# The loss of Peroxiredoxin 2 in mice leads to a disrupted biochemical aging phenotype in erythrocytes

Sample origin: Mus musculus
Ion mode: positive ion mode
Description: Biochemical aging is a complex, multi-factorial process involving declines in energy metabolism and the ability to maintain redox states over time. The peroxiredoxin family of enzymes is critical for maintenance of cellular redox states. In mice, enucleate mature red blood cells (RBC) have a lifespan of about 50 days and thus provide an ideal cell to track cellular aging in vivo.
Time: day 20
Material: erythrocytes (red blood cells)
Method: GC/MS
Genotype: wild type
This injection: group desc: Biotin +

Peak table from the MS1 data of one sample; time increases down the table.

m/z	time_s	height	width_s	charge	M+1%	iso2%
253.9	884	2.2e5	2	-	-	-
114.3	884	2.2e5	3	-	-	-
210.2	884	2.1e5	1	-	-	-
225.2	884	2.1e5	1	-	-	-
365.6	884	2.1e5	1	-	-	-
429.1	884	2.1e5	3	-	-	-
230.4	884	1.9e5	1	-	-	-
349.9	884	1.9e5	1	-	-	-
243.5	884	1.9e5	2	-	-	-
242.4	884	1.9e5	1	-	-	-
342.1	884	1.9e5	10	-	-	-
297.3	884	1.8e5	1	-	-	-
267.1	884	1.8e5	3	-	-	-
350.8	884	1.8e5	1	-	-	-
283.7	884	1.8e5	3	-	-	-
271.2	884	1.7e5	1	-	-	-
312.3	884	1.4e5	2	-	-	-
288.3	884	1.4e5	2	-	-	-
226.1	884	1.4e5	1	-	-	-
441.5	884	1.4e5	1	-	-	-
284.2	884	1.4e5	1	-	-	-
88.2	884	1.3e5	1	-	-	-
415.1	884	1.3e5	2	-	-	-
251.1	884	1.3e5	3	-	-	-
315.3	884	1.3e5	2	-	-	-
239.2	884	1.3e5	2	-	-	-
303.3	884	1.2e5	2	-	-	-
319.1	884	1.2e5	2	-	-	-
356.3	884	1.2e5	3	-	-	-
286.3	884	1.1e5	1	-	-	-
338.6	884	1.1e5	2	-	-	-
417.3	884	1.0e5	1	1	43	-
361.0	884	1.0e5	3	-	-	-
347.4	884	1.0e5	2	-	-	-
362.3	884	9.0e4	2	-	-	-
320.9	884	8.8e4	1	-	-	-
238.5	884	8.8e4	2	-	-	-
348.8	884	8.6e4	2	-	-	-
270.4	884	8.3e4	2	-	-	-
318.1	884	8.0e4	2	-	-	-
223.2	884	7.7e4	2	-	-	-
363.3	884	7.6e4	2	-	-	-
455.5	884	6.9e4	2	-	-	-
52.3	884	6.4e4	1	-	-	-
224.3	884	6.3e4	1	-	-	-
320.2	884	6.1e4	1	-	-	-
170.4	884	2.3e5	2	-	-	-
246.7	884	1.8e5	2	-	-	-
258.2	884	1.7e5	1	-	-	-
65.9	884	1.5e5	2	-	-	-
272.2	884	1.4e5	1	-	-	-
430.2	884	1.3e5	2	-	-	-
102.1	884	1.2e5	2	-	-	-
364.6	884	1.1e5	1	-	-	-
298.3	884	9.9e4	2	-	-	-
240.2	884	9.8e4	2	-	-	-
310.6	884	7.8e4	1	-	-	-
416.3	884	7.4e4	1	-	-	-
453.0	884	6.5e4	3	-	-	-
401.0	884	8.9e4	2	-	-	-
268.1	884	8.2e4	2	-	-	-
209.9	885	7.7e4	1	-	-	-
204.6	885	9.5e4	2	-	-	-
266.7	886	1.3e5	2	-	-	-
249.1	886	9.6e4	5	-	-	-
280.4	886	1.3e5	2	-	-	-
374.5	886	6.7e4	1	-	-	-
340.3	887	1.5e5	1	-	-	-
179.3	887	8.2e4	1	-	-	-
253.5	887	6.3e4	2	-	-	-
210.1	888	7.6e4	1	-	-	-
279.4	888	7.9e4	2	-	-	-
222.2	888	7.3e4	1	-	-	-
205.3	888	2.2e5	5	-	-	-
81.0	888	1.1e5	1	-	-	-
324.5	888	1.1e5	1	-	-	-
266.1	888	9.2e4	1	-	-	-
328.9	888	9.0e4	3	-	-	-
146.2	889	8.9e4	4	-	-	-
329.8	889	6.1e4	1	-	-	-
385.1	889	6.2e4	1	-	-	-
69.2	889	7.2e4	4	-	-	-
429.2	889	2.0e5	2	-	-	-
326.2	889	1.1e5	1	-	-	-
279.6	889	9.0e4	5	-	-	-
177.3	890	7.4e4	1	-	-	-
341.8	890	1.0e5	3	-	-	-
165.0	891	7.3e4	3	-	-	-
97.1	891	6.6e4	3	-	-	-
248.9	891	1.0e5	2	-	-	-
59.2	891	9.2e4	2	-	-	-
211.2	891	7.6e4	1	-	-	-
189.1	891	6.4e4	3	-	-	-
197.1	891	8.9e4	1	-	-	-
252.8	891	7.8e4	1	-	-	-
343.9	891	7.2e4	1	-	-	-
264.8	892	1.2e5	3	-	-	-
266.2	892	6.7e4	2	-	-	-
128.3	892	6.2e4	1	-	-	-
415.1	892	8.4e4	1	-	-	-
204.1	892	7.7e4	2	-	-	-
430.2	893	8.2e4	1	-	-	-
414.9	893	7.0e4	2	-	-	-
325.6	893	8.6e4	2	-	-	-
163.0	893	6.6e4	4	-	-	-
279.7	893	9.0e4	1	-	-	-
177.5	893	8.9e4	2	-	-	-
328.0	893	6.8e4	4	-	-	-
340.1	893	6.6e4	3	-	-	-
264.7	894	9.6e4	2	-	-	-
253.0	894	6.2e4	7	-	-	-
103.0	894	6.0e4	2	-	-	-
251.1	895	8.5e4	2	-	-	-
116.8	895	8.1e4	2	-	-	-
415.1	895	7.8e4	1	-	-	-
190.2	895	7.1e4	7	-	-	-
268.1	895	7.6e4	5	-	-	-
68.9	895	6.0e4	2	-	-	-
145.0	895	9.4e4	1	-	-	-
325.3	895	8.1e4	2	-	-	-
280.2	896	1.1e5	4	-	-	-
279.6	896	6.2e4	2	-	-	-
355.2	896	1.7e5	7	-	-	-
430.1	896	8.4e4	2	-	-	-
339.6	896	8.0e4	2	-	-	-
88.8	896	7.0e4	2	-	-	-
204.5	897	9.9e4	2	-	-	-
195.0	897	6.2e4	2	-	-	-
248.9	897	1.0e5	2	-	-	-
340.6	897	9.6e4	2	-	-	-
279.2	897	7.2e4	3	-	-	-
210.1	897	7.2e4	2	-	-	-
205.4	897	1.7e5	6	-	-	-
72.1	897	1.4e5	2	-	-	-
203.1	897	7.3e4	1	-	-	-
329.2	897	6.4e4	2	-	-	-
205.0	898	1.4e5	3	-	-	-
299.1	898	9.2e4	5	-	-	-
55.1	898	7.1e4	6	-	-	-
135.1	898	1.2e5	11	-	-	-
429.4	898	1.1e5	1	-	-	-
179.1	898	6.7e4	3	-	-	-
327.0	898	1.5e5	9	-	-	-
339.1	898	6.8e4	2	-	-	-
315.1	898	6.7e4	1	-	-	-
343.1	899	1.5e5	4	-	-	-
203.8	899	7.7e4	2	-	-	-
279.6	899	6.5e4	3	-	-	-
132.6	899	1.1e5	6	-	-	-
146.1	899	8.9e4	3	-	-	-
78.2	899	6.1e4	2	-	-	-
204.7	899	9.9e4	4	-	-	-
107.1	899	6.2e4	2	-	-	-
253.2	900	7.6e4	2	-	-	-
71.2	900	1.1e5	2	-	-	-
145.1	900	9.7e4	3	-	-	-
97.0	900	8.5e4	5	-	-	-
70.4	900	7.5e4	1	-	-	-
431.2	900	7.0e4	1	-	-	-
194.2	900	6.8e4	2	-	-	-
382.4	900	6.8e4	1	1	39	-
129.1	900	1.1e5	2	-	-	-
340.2	900	1.0e5	2	-	-	-
57.1	900	9.7e4	1	-	-	-
429.5	900	9.5e4	2	-	-	-
401.2	900	7.7e4	1	-	-	-
92.7	900	7.4e4	2	-	-	-
217.3	900	7.2e4	1	-	-	-
121.2	900	6.3e4	3	-	-	-
203.1	900	6.0e4	1	-	-	-
131.2	900	1.2e5	1	-	-	-
326.1	900	1.1e5	2	-	-	-
115.2	900	7.2e4	2	-	-	-
77.1	900	7.1e4	2	-	-	-
268.1	901	7.0e4	2	-	-	-
223.0	901	6.7e4	2	-	-	-
190.6	901	1.7e5	2	-	-	-
282.9	901	1.3e5	3	-	-	-
146.2	901	1.0e5	1	-	-	-
430.4	901	8.0e4	2	-	-	-
67.2	901	6.5e4	3	-	-	-
204.3	901	9.0e4	2	-	-	-
194.9	901	7.1e4	1	-	-	-
76.7	902	6.8e4	2	-	-	-
119.3	902	6.1e4	2	-	-	-
72.2	902	1.9e5	1	-	-	-
249.1	902	1.1e5	1	-	-	-
176.5	902	6.1e4	5	-	-	-
325.2	902	1.3e5	3	-	-	-
339.1	902	8.1e4	2	-	-	-
203.3	902	6.8e4	5	-	-	-
430.1	902	7.1e4	5	-	-	-
93.1	902	6.1e4	1	-	-	-
299.2	903	9.4e4	2	-	-	-
324.0	903	6.2e4	1	-	-	-
280.0	903	1.0e5	7	-	-	-
354.5	903	7.2e4	1	-	-	-
71.0	903	7.0e4	2	-	-	-
355.1	903	1.7e5	6	-	-	-
197.1	903	9.6e4	2	-	-	-
269.1	903	8.8e4	1	-	-	-
55.0	903	7.3e4	7	-	-	-
149.1	903	8.7e4	1	-	-	-
130.8	903	8.3e4	2	-	-	-
163.1	903	6.3e4	7	-	-	-
400.9	903	6.0e4	2	-	-	-
148.2	904	1.4e5	4	-	-	-
357.1	904	7.6e4	6	-	-	-
299.0	904	6.8e4	4	-	-	-
115.0	904	6.7e4	4	-	-	-
72.3	904	1.3e5	2	-	-	-
326.0	904	7.9e4	2	-	-	-
340.5	905	1.8e5	2	-	-	-
221.0	905	1.2e5	2	-	-	-
415.2	905	1.0e5	2	-	-	-
313.3	905	6.3e4	4	-	-	-
253.4	906	6.5e4	1	-	-	-
133.9	906	6.3e4	3	-	-	-
96.9	906	8.2e4	2	-	-	-
59.3	906	7.5e4	3	-	-	-
329.0	906	6.4e4	3	-	-	-
239.1	906	6.3e4	3	-	-	-
284.2	906	6.0e4	4	-	-	-
195.2	906	6.5e4	2	-	-	-
355.1	907	1.6e5	8	-	-	-
129.1	907	6.5e4	3	-	-	-
279.6	907	7.2e4	4	-	-	-
280.5	908	2.4e5	3	-	-	-
205.4	908	2.0e5	3	-	-	-
326.4	908	1.0e5	2	-	-	-
249.2	908	8.1e4	5	-	-	-
131.2	908	6.3e4	2	-	-	-
119.1	908	9.2e4	3	-	-	-
401.2	908	6.5e4	1	-	-	-
66.0	909	8.1e4	2	-	-	-
311.3	909	6.3e4	2	-	-	-
202.6	909	8.8e4	1	-	-	-
340.5	909	1.6e5	3	-	-	-
326.9	909	1.3e5	3	-	-	-
146.4	909	1.3e5	3	-	-	-
329.1	909	7.9e4	1	-	-	-
131.0	909	7.4e4	5	-	-	-
95.6	910	1.4e5	2	-	-	-
149.1	910	9.9e4	6	-	-	-
269.1	910	7.8e4	2	-	-	-
503.1	910	6.2e4	3	-	-	-
72.1	910	1.1e5	7	-	-	-
163.1	910	6.3e4	3	-	-	-
103.1	910	6.3e4	3	-	-	-
194.1	911	8.0e4	2	-	-	-
400.9	911	6.8e4	4	-	-	-
268.1	911	6.7e4	2	-	-	-
283.3	911	1.2e5	2	-	-	-
250.1	911	7.3e4	1	-	-	-
266.4	911	7.0e4	2	-	-	-
189.1	911	6.6e4	4	-	-	-
280.0	912	9.8e4	3	-	-	-
431.2	912	6.5e4	7	-	-	-
326.1	912	6.7e4	8	-	-	-
145.4	912	6.3e4	3	-	-	-
131.9	912	6.1e4	2	-	-	-
205.6	912	1.8e5	2	-	-	-
132.4	913	1.3e5	1	-	-	-
95.1	913	7.2e4	3	-	-	-
87.1	913	6.3e4	1	-	-	-
210.1	913	7.6e4	2	-	-	-
357.2	914	8.0e4	2	-	-	-
97.0	914	8.4e4	1	-	-	-
197.0	914	9.1e4	1	-	-	-
401.1	914	7.5e4	6	-	-	-
117.1	914	8.0e4	6	-	-	-
129.0	914	6.8e4	3	-	-	-
340.2	914	6.8e4	4	-	-	-
278.8	914	6.1e4	2	-	-	-
204.8	915	9.1e4	3	-	-	-
221.4	915	7.7e4	2	-	-	-
134.0	915	6.5e4	5	-	-	-
163.0	915	6.4e4	3	-	-	-
430.2	915	8.4e4	2	-	-	-
149.3	915	7.1e4	1	-	-	-
299.2	915	6.4e4	1	-	-	-
132.3	915	6.9e4	2	-	-	-
89.1	916	7.0e4	3	-	-	-
164.9	916	6.9e4	2	-	-	-
205.2	916	1.6e5	5	-	-	-
343.1	916	1.4e5	7	-	-	-
253.2	916	9.4e4	7	-	-	-
251.0	916	1.0e5	2	-	-	-
310.8	916	8.1e4	1	-	-	-
55.2	916	8.1e4	7	-	-	-
135.1	917	1.6e5	1	-	-	-
249.0	917	1.2e5	1	-	-	-
268.0	917	8.3e4	3	-	-	-
354.6	917	7.2e4	2	-	-	-
203.8	917	6.1e4	2	-	-	-
161.1	917	6.2e4	1	-	-	-
119.2	918	8.5e4	1	-	-	-
429.5	918	7.8e4	2	-	-	-
103.0	918	6.8e4	2	-	-	-
197.2	918	6.5e4	3	-	-	-
355.1	918	1.6e5	8	-	-	-
149.2	918	1.3e5	2	-	-	-
146.4	918	1.7e5	6	-	-	-
266.1	918	6.6e4	3	-	-	-
280.2	919	2.0e5	3	-	-	-
204.2	919	1.1e5	4	-	-	-
339.9	919	6.3e4	2	-	-	-
190.2	919	7.7e4	2	-	-	-
285.1	919	7.4e4	2	-	-	-
179.2	919	6.2e4	2	-	-	-
221.2	919	1.9e5	4	-	-	-
77.1	919	7.7e4	2	-	-	-
146.0	919	9.4e4	4	-	-	-
203.2	920	6.7e4	2	-	-	-
78.2	920	6.6e4	1	-	-	-
265.1	920	1.6e5	16	-	-	-
342.7	920	6.7e4	4	-	-	-
131.2	920	7.7e4	3	-	-	-
194.1	920	6.2e4	6	-	-	-
102.9	920	6.0e4	1	-	-	-
356.1	921	6.9e4	4	-	-	-
399.2	921	6.5e4	2	-	-	-
339.9	921	8.4e4	2	-	-	-
175.9	921	6.3e4	2	-	-	-
415.1	921	8.9e4	3	-	-	-
219.2	921	7.9e4	4	-	-	-
239.2	921	6.0e4	1	-	-	-
326.1	922	9.0e4	2	-	-	-
190.3	922	8.3e4	2	-	-	-
416.2	922	6.6e4	1	-	-	-
325.0	922	1.7e5	4	-	-	-
249.0	922	1.1e5	1	-	-	-
161.2	922	6.3e4	1	-	-	-
96.9	923	9.2e4	3	-	-	-
431.1	923	7.0e4	2	-	-	-
165.1	923	6.3e4	1	-	-	-
401.2	923	8.8e4	1	-	-	-
177.1	923	8.5e4	2	-	-	-
429.1	923	1.4e5	5	-	-	-
135.2	923	9.5e4	2	-	-	-
132.4	923	7.6e4	2	-	-	-
131.0	923	6.3e4	1	-	-	-
253.1	923	6.3e4	2	-	-	-
328.0	924	7.5e4	1	-	-	-
222.1	924	6.6e4	2	-	-	-
197.2	924	8.7e4	4	-	-	-
254.0	924	6.2e4	2	-	-	-
177.2	924	1.2e5	1	-	-	-
279.7	924	6.2e4	2	-	-	-
432.2	924	6.1e4	1	-	-	-
299.1	924	7.6e4	5	-	-	-
219.2	924	6.1e4	4	-	-	-
57.1	924	6.0e4	3	-	-	-
134.1	925	8.1e4	2	-	-	-
205.5	925	1.9e5	3	-	-	-
429.4	925	6.8e4	2	-	-	-
85.0	925	6.6e4	2	-	-	-
223.0	925	6.5e4	3	-	-	-
204.9	926	1.3e5	2	-	-	-
71.9	926	7.9e4	3	-	-	-
326.0	926	8.9e4	1	-	-	-
222.2	926	6.8e4	1	-	-	-
190.3	926	6.8e4	4	-	-	-
204.3	927	8.3e4	3	-	-	-
218.6	927	7.6e4	2	-	-	-
268.1	927	9.8e4	1	-	-	-
295.1	927	6.1e4	4	-	-	-
148.1	927	1.2e5	6	-	-	-
119.0	927	9.4e4	3	-	-	-
205.1	928	1.2e5	3	-	-	-
279.2	928	7.2e4	1	-	-	-
165.0	928	6.6e4	3	-	-	-
324.8	928	1.0e5	2	-	-	-
197.2	928	8.1e4	2	-	-	-
220.5	928	7.9e4	3	-	-	-
177.0	928	9.0e4	2	-	-	-
357.2	928	7.6e4	1	-	-	-
194.1	928	6.2e4	4	-	-	-
117.1	929	6.4e4	6	-	-	-
205.8	929	1.9e5	2	-	-	-
72.0	929	9.8e4	3	-	-	-
77.1	929	8.4e4	2	-	-	-
431.1	929	7.6e4	4	1	37	-
327.2	929	8.4e4	3	-	-	-
95.4	929	7.3e4	3	-	-	-
356.2	930	8.9e4	6	-	-	-
97.0	930	8.4e4	4	-	-	-
415.1	930	8.0e4	5	-	-	-
71.3	930	6.1e4	2	-	-	-
93.0	930	6.1e4	1	-	-	-
205.4	931	1.5e5	2	-	-	-
132.9	931	1.4e5	3	-	-	-
248.9	931	8.2e4	4	-	-	-
145.3	931	6.4e4	2	-	-	-
72.0	932	1.0e5	5	-	-	-
177.0	932	1.3e5	2	-	-	-
354.7	932	1.1e5	2	-	-	-
251.1	932	9.2e4	3	-	-	-
189.8	932	7.1e4	2	-	-	-
59.0	933	1.2e5	1	-	-	-
